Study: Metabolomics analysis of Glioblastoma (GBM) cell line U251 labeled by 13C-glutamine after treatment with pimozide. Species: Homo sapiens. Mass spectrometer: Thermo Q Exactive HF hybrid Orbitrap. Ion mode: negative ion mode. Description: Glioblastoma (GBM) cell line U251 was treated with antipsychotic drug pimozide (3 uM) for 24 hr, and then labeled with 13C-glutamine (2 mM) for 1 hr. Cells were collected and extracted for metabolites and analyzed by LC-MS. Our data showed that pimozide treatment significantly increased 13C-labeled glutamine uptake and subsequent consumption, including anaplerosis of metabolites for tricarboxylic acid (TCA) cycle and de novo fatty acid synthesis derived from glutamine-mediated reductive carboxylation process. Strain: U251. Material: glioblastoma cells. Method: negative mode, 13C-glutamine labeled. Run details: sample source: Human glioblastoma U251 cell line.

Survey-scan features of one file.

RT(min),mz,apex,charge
6.49,173.957,1.8e5,-
6.49,236.929,7.1e5,-
6.49,112.896,2.3e5,-
6.50,238.926,3.1e5,-
6.50,82.972,5.7e5,-
6.50,158.939,1.4e5,-
6.50,140.976,1.2e5,-
6.51,156.030,1.5e5,-
6.51,267.847,1.1e5,-
6.51,223.019,1.7e5,-
6.51,130.889,1.3e5,-
6.52,281.863,1.3e5,-
6.52,265.850,1.7e5,-
6.52,142.973,1.2e5,-
6.52,110.899,1.2e6,-
6.52,180.859,1.3e5,-
6.52,74.940,1.1e5,-
6.53,70.946,7.5e5,-
6.53,279.866,2.2e5,-
6.53,177.903,1.2e5,-
6.53,317.830,1.1e5,-
6.54,116.035,1.2e5,-
6.54,95.976,2.4e5,-
6.54,215.877,1.8e5,-
6.54,270.984,3.9e5,-
6.54,130.992,1.7e5,-
6.54,315.833,1.3e5,-
6.54,252.994,2.9e5,-
6.54,333.799,2.4e5,-
6.54,194.988,2.3e5,-
6.54,337.793,1.6e5,-
6.55,130.051,9.9e5,-
6.55,191.020,5.3e5,-
6.55,317.099,3.0e5,-
6.55,128.999,2.7e5,-
6.55,177.845,2.0e5,-
6.55,284.999,1.9e5,-
6.55,130.996,1.8e5,-
6.55,225.026,1.7e5,-
6.55,223.029,1.6e5,-
